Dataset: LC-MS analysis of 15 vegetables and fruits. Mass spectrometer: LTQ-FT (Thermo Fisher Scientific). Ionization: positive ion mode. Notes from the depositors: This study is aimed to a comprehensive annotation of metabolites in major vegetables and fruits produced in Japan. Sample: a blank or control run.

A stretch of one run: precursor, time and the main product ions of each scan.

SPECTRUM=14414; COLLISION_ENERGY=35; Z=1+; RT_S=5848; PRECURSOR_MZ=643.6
264.9 (66) / 335.6 (413) / 336.5 (368) / 337.4 (181) / 357.1 (40) /
371.2 (55) / 373.0 (51) / 459.3 (999) / 595.1 (74) / 626.4 (279) /
627.2 (294)

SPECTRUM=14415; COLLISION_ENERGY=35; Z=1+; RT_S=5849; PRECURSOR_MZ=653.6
201.0 (67) / 332.9 (56) / 355.4 (62) / 369.3 (41) / 383.3 (240) /
389.3 (119) / 401.2 (90) / 403.3 (132) / 407.0 (41) / 443.4 (120) /
635.5 (999) / 636.8 (75)

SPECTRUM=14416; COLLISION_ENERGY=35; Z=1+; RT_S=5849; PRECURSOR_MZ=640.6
205.0 (201) / 333.3 (617) / 335.5 (244) / 387.2 (154) / 388.2 (210) /
389.2 (479) / 390.2 (672) / 406.6 (177) / 407.6 (398) / 591.3 (226) /
612.5 (320) / 621.3 (251) / 622.4 (999) / 623.3 (148)

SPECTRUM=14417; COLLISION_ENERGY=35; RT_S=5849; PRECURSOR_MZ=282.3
95.0 (45) / 96.9 (65) / 135.0 (70) / 149.1 (63) / 163.0 (101) /
170.0 (70) / 191.2 (66) / 198.2 (65) / 212.2 (51) / 240.3 (47) /
247.2 (922) / 264.1 (98) / 265.2 (999) / 266.0 (101)

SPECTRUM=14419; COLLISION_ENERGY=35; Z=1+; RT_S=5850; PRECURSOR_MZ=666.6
311.2 (261) / 337.3 (107) / 345.3 (81) / 371.5 (124) / 379.2 (95) /
389.3 (123) / 527.6 (139) / 551.4 (110) / 609.3 (195) / 610.3 (117) /
617.9 (99) / 639.4 (118) / 649.5 (999) / 650.5 (114)

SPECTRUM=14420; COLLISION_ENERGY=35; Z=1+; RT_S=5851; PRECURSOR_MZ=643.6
207.1 (52) / 309.0 (91) / 309.7 (48) / 327.1 (157) / 333.2 (43) /
335.4 (404) / 336.4 (536) / 337.4 (268) / 444.6 (62) / 459.2 (999) /
577.4 (67) / 626.1 (106) / 626.8 (279) / 627.4 (183)

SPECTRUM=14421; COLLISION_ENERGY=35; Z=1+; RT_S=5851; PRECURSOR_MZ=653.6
327.2 (52) / 369.1 (54) / 383.2 (240) / 386.9 (52) / 401.4 (78) /
403.2 (75) / 406.7 (40) / 443.3 (46) / 599.6 (55) / 635.5 (999) /
636.9 (41)

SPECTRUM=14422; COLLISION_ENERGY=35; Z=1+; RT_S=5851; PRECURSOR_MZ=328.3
214.1 (42) / 228.1 (46) / 250.1 (59) / 282.1 (79) / 292.3 (56) /
310.2 (999)

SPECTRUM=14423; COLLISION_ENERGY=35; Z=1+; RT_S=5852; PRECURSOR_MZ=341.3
172.9 (46) / 247.2 (54) / 305.3 (49) / 323.2 (999)

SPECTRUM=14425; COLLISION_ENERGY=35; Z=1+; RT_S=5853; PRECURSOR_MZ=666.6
311.3 (543) / 312.3 (140) / 337.3 (117) / 355.4 (129) / 389.1 (171) /
417.4 (132) / 465.5 (109) / 485.6 (191) / 511.4 (136) / 561.4 (155) /
607.4 (128) / 649.3 (999) / 649.9 (244) / 650.7 (112)

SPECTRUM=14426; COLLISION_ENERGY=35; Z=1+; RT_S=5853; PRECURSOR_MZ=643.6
221.2 (68) / 309.2 (110) / 335.4 (903) / 336.5 (620) / 337.4 (353) /
371.5 (183) / 415.3 (88) / 446.8 (85) / 459.3 (999) / 570.9 (64) /
595.0 (151) / 597.9 (82) / 626.5 (397) / 627.4 (160)

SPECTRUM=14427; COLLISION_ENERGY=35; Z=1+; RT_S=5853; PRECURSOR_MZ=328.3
214.1 (45) / 228.1 (51) / 250.3 (61) / 282.2 (79) / 310.1 (999)
